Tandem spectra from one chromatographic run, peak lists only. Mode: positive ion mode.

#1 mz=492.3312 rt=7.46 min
<peaks>
107.9706;10
177.1195;21
195.1208;24
227.1724;29
239.1561;10
251.0497;88
251.0924;22
255.9587;7
267.1170;30
295.2344;29
307.1313;3
308.1034;12
308.9426;15
319.3488;6
354.8978;32
361.8965;16
363.1713;49
363.3059;8
364.1821;19
377.2404;18
419.2195;36
420.2408;34
431.2124;12
434.3616;18
439.7166;13
475.2949;100
476.3090;9
489.3488;8
489.4026;17
</peaks>

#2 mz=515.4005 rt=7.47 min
<peaks>
125.0175;61
188.1632;99
189.0256;100
244.9569;17
248.9651;28
251.0480;78
274.1231;64
285.1249;61
288.2770;32
306.3044;17
307.0833;64
357.7551;50
358.7513;45
364.1749;65
365.2000;57
367.6616;37
383.3229;54
387.0040;48
397.1851;65
411.2104;48
440.0777;31
475.3128;56
485.9198;42
494.8635;55
496.1776;37
501.3048;34
503.7000;32
</peaks>

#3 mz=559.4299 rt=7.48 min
<peaks>
204.0728;65
209.0249;18
241.1959;74
286.0253;93
289.0437;14
298.1073;78
317.2180;59
340.7772;96
359.9933;17
362.1233;17
391.1933;84
413.2699;51
476.2754;49
517.2095;18
519.2902;100
557.5162;55
</peaks>

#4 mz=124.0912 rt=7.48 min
<peaks>
123.0845;24
124.0422;13
124.0879;100
124.1892;6
124.2837;4
</peaks>

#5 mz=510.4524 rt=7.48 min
<peaks>
113.1320;12
133.0886;32
248.7922;33
279.0843;22
281.2238;7
283.0954;30
299.3084;23
327.2277;22
333.9205;19
472.2268;25
493.4098;100
494.4105;16
495.4153;7
507.2452;11
508.4673;25
</peaks>

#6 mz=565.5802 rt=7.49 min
<peaks>
191.1029;6
281.2906;38
281.3200;18
282.2330;20
282.2780;100
283.2809;4
284.2664;13
299.3063;32
301.1100;9
307.1941;17
309.3288;15
310.3102;73
311.3194;14
314.8227;13
318.0161;14
351.7270;4
381.3050;18
419.1332;19
504.1383;10
513.1031;14
543.4304;4
</peaks>

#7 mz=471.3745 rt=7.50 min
<peaks>
163.0286;17
181.0768;64
215.9993;48
221.1611;88
237.9212;100
252.0384;55
293.2923;17
312.1319;14
325.1559;42
325.9874;67
333.1690;62
345.2018;56
371.1534;43
419.2367;50
420.2265;14
456.9211;14
</peaks>

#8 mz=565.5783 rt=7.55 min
<peaks>
209.0805;7
215.0462;3
217.9577;8
254.9331;7
282.2784;44
283.2838;3
284.2821;8
300.2933;4
308.8471;4
309.3255;12
309.3554;7
309.7339;3
310.3102;100
310.8918;4
311.3067;9
312.3262;8
327.3316;12
328.3408;18
331.2807;4
403.0950;7
518.2777;2
526.9971;4
531.7819;6
550.4722;4
561.4769;3
</peaks>

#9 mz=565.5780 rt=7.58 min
<peaks>
130.0537;13
272.8460;7
277.1495;7
281.2873;28
282.2813;90
283.1234;12
283.2746;17
286.8343;6
297.2870;15
299.2987;20
309.3215;11
309.3357;12
310.3113;100
311.3272;8
313.3046;8
321.2198;12
327.3288;46
368.0322;5
371.3657;11
378.9164;11
393.2487;11
406.3462;5
407.2032;8
513.3754;7
518.0255;12
525.7851;9
541.1116;8
563.1329;16
563.4246;12
</peaks>

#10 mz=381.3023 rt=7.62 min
<peaks>
275.9138;64
338.3520;100
349.1518;26
</peaks>

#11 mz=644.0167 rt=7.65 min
<peaks>
228.0726;5
283.1275;30
325.1637;22
358.1920;31
437.9395;25
440.7337;18
449.3258;25
469.3516;16
500.7745;24
585.7855;33
644.0199;100
</peaks>

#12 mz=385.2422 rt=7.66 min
<peaks>
139.1436;10
174.0133;12
179.0692;16
183.0788;7
297.8915;2
331.2524;8
339.3500;15
341.0997;10
383.2665;5
385.2369;100
</peaks>

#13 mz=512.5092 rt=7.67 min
<peaks>
82.9476;28
150.0471;24
178.0584;34
203.1125;13
256.2496;39
256.8549;6
283.2578;100
284.2708;10
319.1944;36
339.2090;16
361.1621;28
437.2326;14
457.1501;23
469.3181;18
</peaks>

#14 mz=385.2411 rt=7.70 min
<peaks>
87.0818;78
101.0755;58
132.9813;66
154.9829;46
173.9897;100
193.0858;64
205.1097;53
215.8876;53
244.9744;49
255.1215;38
338.3550;39
347.1682;61
367.3669;43
369.1858;59
383.2483;33
383.2949;52
</peaks>

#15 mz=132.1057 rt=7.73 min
<peaks>
86.0981;57
90.5123;17
99.5135;27
100.5138;25
132.1020;100
</peaks>

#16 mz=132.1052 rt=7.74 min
<peaks>
86.0770;11
86.0965;46
91.9610;16
104.9791;3
111.0195;14
114.9536;10
132.1032;100
</peaks>

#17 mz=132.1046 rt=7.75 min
<peaks>
86.0998;53
87.0907;3
111.0250;12
132.1026;100
</peaks>

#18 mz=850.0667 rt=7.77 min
<peaks>
175.9917;13
245.9299;25
253.1419;19
299.9341;16
342.8088;27
344.8005;19
357.3095;8
360.0376;13
437.1740;17
451.9561;16
471.9662;29
476.6696;17
480.0105;21
515.9599;25
544.9617;10
545.0474;13
583.9822;13
592.2087;8
622.0330;12
635.8082;14
671.6559;16
675.9893;24
677.0042;20
677.2068;13
681.9581;14
688.8670;24
695.9833;20
697.9189;11
807.9868;100
808.0643;11
809.0001;32
809.0524;14
809.9899;18
810.0237;13
814.4792;9
848.4730;10
</peaks>

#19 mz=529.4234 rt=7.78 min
<peaks>
173.9862;100
213.0041;47
251.0366;52
283.2699;81
284.2627;84
288.7397;21
308.8180;21
320.8042;76
472.2366;48
500.1927;55
527.2476;68
</peaks>

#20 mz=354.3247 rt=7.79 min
<peaks>
94.0511;2
99.0634;15
113.0813;9
143.1040;14
158.9628;8
167.1108;9
181.0802;9
181.1240;14
201.1745;11
215.9995;20
239.2128;8
267.2538;9
291.2188;6
295.1554;12
313.2866;29
314.3101;10
319.9744;7
330.9783;6
331.3029;100
331.6859;4
332.1476;3
332.3005;13
352.2921;9
</peaks>

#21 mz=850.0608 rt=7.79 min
<peaks>
132.0059;13
179.0708;21
250.9078;17
265.0147;10
268.8771;5
277.9554;14
285.1225;16
290.9230;8
295.1073;11
344.7721;16
390.0950;16
399.7110;18
401.9568;12
445.1084;15
471.9690;12
523.9235;10
563.9846;13
573.3695;8
585.3704;9
587.5585;14
608.9616;7
615.0580;13
629.2332;13
644.4548;19
670.5532;7
675.6743;7
677.0040;19
680.5979;14
693.9838;18
698.6454;15
807.9993;100
809.0030;29
809.0651;10
809.9934;14
848.3889;16
850.0516;63
</peaks>

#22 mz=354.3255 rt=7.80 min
<peaks>
95.0249;9
99.0636;9
100.0612;6
107.0546;8
129.0694;11
131.0892;13
135.0842;8
139.0965;8
141.1003;6
147.0856;8
148.0796;4
155.0861;2
155.1728;9
164.8894;7
191.1832;7
215.9991;8
245.2312;5
255.1148;6
265.1829;8
313.2880;33
314.2800;8
331.3028;90
332.3053;21
333.3229;5
335.3076;9
336.2086;2
338.3401;2
349.3151;5
350.3136;5
352.3659;6
354.3215;100
</peaks>

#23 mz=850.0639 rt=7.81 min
<peaks>
186.1250;4
201.0391;18
232.9268;19
241.9615;30
256.9708;20
279.1580;18
296.9709;16
301.0669;18
313.1266;13
319.9371;23
331.0079;16
343.0380;4
359.9471;9
372.0973;16
385.2766;16
432.9200;17
437.2994;12
507.6621;14
536.6771;14
589.1031;15
633.0080;15
650.9044;9
657.9731;16
675.9572;6
675.9963;26
677.0003;7
693.9841;13
721.1492;17
729.8030;15
732.1890;20
738.8063;10
806.6100;9
808.0087;100
808.9355;11
808.9966;22
825.9951;19
</peaks>

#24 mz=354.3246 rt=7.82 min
<peaks>
77.0078;5
90.0548;2
117.0754;11
147.0878;11
150.9476;5
182.8116;2
205.1966;9
223.2100;9
240.2264;9
264.2682;7
286.8771;12
296.2747;8
311.1629;6
313.2854;12
314.3045;7
329.2903;9
331.3013;100
332.3094;33
333.2881;11
335.3194;2
336.3099;12
338.3228;7
349.2965;8
352.1854;9
352.3649;7
</peaks>

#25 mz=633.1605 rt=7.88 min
<peaks>
82.9449;43
181.0748;41
193.2235;13
247.0511;43
251.9686;22
267.9942;30
281.0445;48
287.0229;33
298.9303;30
299.0789;36
299.1112;44
321.2495;33
349.1550;24
355.0563;53
355.0812;39
356.0776;31
357.0660;55
357.1200;50
358.0624;49
366.7932;53
371.0879;48
372.0926;55
373.0945;72
374.0977;100
417.0472;38
418.6879;27
447.1098;31
451.9021;13
485.2018;36
509.0977;29
572.1404;31
579.1265;32
630.3063;33
631.3616;54
631.4950;27
</peaks>

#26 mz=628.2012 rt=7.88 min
<peaks>
123.0457;7
207.0348;14
216.9944;7
223.0667;57
224.0697;16
225.0435;16
251.9740;7
261.8219;8
267.0034;15
268.9779;14
281.0505;17
283.0313;9
285.0120;8
286.0114;7
297.0765;10
298.0759;8
299.0616;30
300.0702;11
301.0601;7
302.8386;10
312.9562;8
313.1555;7
341.0124;11
355.0697;23
356.0735;9
358.9527;8
359.0429;13
371.1029;100
371.1499;11
372.0965;45
373.0993;7
445.1085;13
446.1178;22
447.1224;8
479.7834;7
608.2971;7
</peaks>

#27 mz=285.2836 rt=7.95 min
<peaks>
85.1040;59
89.0599;89
91.0533;51
95.0873;62
97.1152;33
99.0794;86
103.0791;40
107.0907;43
111.1116;70
123.1227;99
124.9018;73
167.1474;32
173.1615;37
177.1658;28
187.1763;100
210.8869;41
223.1264;43
241.0488;40
244.1393;39
249.0594;85
</peaks>

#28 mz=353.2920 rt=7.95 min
<peaks>
102.0449;22
165.0940;14
219.1693;19
279.1249;16
304.7464;6
308.1640;4
313.2922;15
331.3014;100
332.3040;28
335.3336;12
351.2878;14
</peaks>

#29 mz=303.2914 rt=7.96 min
<peaks>
80.9469;28
95.0893;21
162.9037;25
197.1227;31
215.9018;32
243.8852;20
285.2314;18
285.2843;100
286.2817;21
287.2698;16
288.9833;5
301.2001;17
</peaks>

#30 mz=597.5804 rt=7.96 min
<peaks>
135.9117;16
213.1167;77
265.1651;56
265.2502;71
284.8047;33
291.1596;65
303.8183;57
312.3013;56
313.3299;56
345.2693;92
393.2317;77
415.4807;16
423.3152;48
426.2737;37
458.0601;74
460.9201;58
494.5754;63
497.2900;22
533.4125;55
579.5485;100
580.5737;56
580.6434;50
595.2842;56
595.3549;84
595.5873;45
</peaks>

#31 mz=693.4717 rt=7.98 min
<peaks>
87.9278;5
271.9331;24
313.0306;15
324.8066;22
325.9450;13
329.3116;8
348.2868;11
363.2768;15
363.3311;17
377.0568;20
388.8234;8
393.1967;16
417.2697;17
429.8896;7
447.2683;9
492.7084;10
504.0247;12
509.7596;11
520.7709;18
555.4901;10
564.9440;4
631.4394;23
636.7047;14
658.7835;16
691.4867;12
693.4707;100
</peaks>

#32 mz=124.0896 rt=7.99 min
<peaks>
123.0886;10
124.0888;100
</peaks>

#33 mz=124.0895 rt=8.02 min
<peaks>
97.1046;9
124.0882;100
</peaks>

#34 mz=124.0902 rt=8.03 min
<peaks>
83.0636;9
110.0636;2
124.0888;100
</peaks>

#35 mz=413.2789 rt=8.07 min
<peaks>
216.0010;92
301.1318;80
336.3004;19
411.4206;100
</peaks>

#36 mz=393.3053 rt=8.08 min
<peaks>
107.9665;8
121.0307;6
149.0262;100
150.0302;13
153.1603;5
167.0366;28
168.0364;9
175.1298;10
193.0822;10
225.1407;6
280.1650;6
281.1775;9
320.2523;2
332.2790;9
349.7911;4
367.2225;7
371.8167;6
391.1675;6
391.3502;8
</peaks>

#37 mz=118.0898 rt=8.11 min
<peaks>
118.0858;100
</peaks>

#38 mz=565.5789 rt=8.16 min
<peaks>
101.0727;28
132.9923;5
180.8772;20
281.2912;22
282.2903;100
283.2829;17
284.2766;26
295.9995;28
299.3055;29
309.3347;18
310.3109;57
310.3378;24
311.3092;20
324.2075;28
327.3359;49
328.3520;30
349.2733;17
393.2232;16
393.2994;29
419.3727;24
509.2940;7
527.3914;23
545.4541;18
547.5602;15
563.1269;36
</peaks>

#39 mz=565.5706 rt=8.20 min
<peaks>
281.1690;26
281.2931;23
282.2761;100
283.2793;29
296.3221;24
310.3275;49
311.2228;10
327.3293;24
327.8387;6
339.1916;39
381.3529;6
503.7148;24
530.9222;26
563.2585;16
563.4438;6
</peaks>

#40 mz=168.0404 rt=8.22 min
<peaks>
151.0057;25
168.0401;100
</peaks>

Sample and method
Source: Homo sapiens
Instrument: maXis
Preparation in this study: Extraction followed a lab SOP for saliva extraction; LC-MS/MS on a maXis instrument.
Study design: Cultures of human cells and their media were analysed by LC-MS on a maXis instrument.
Method: maXis
Material: cell culture
Study: Human cell cultures
Keywords: cell cultures, media
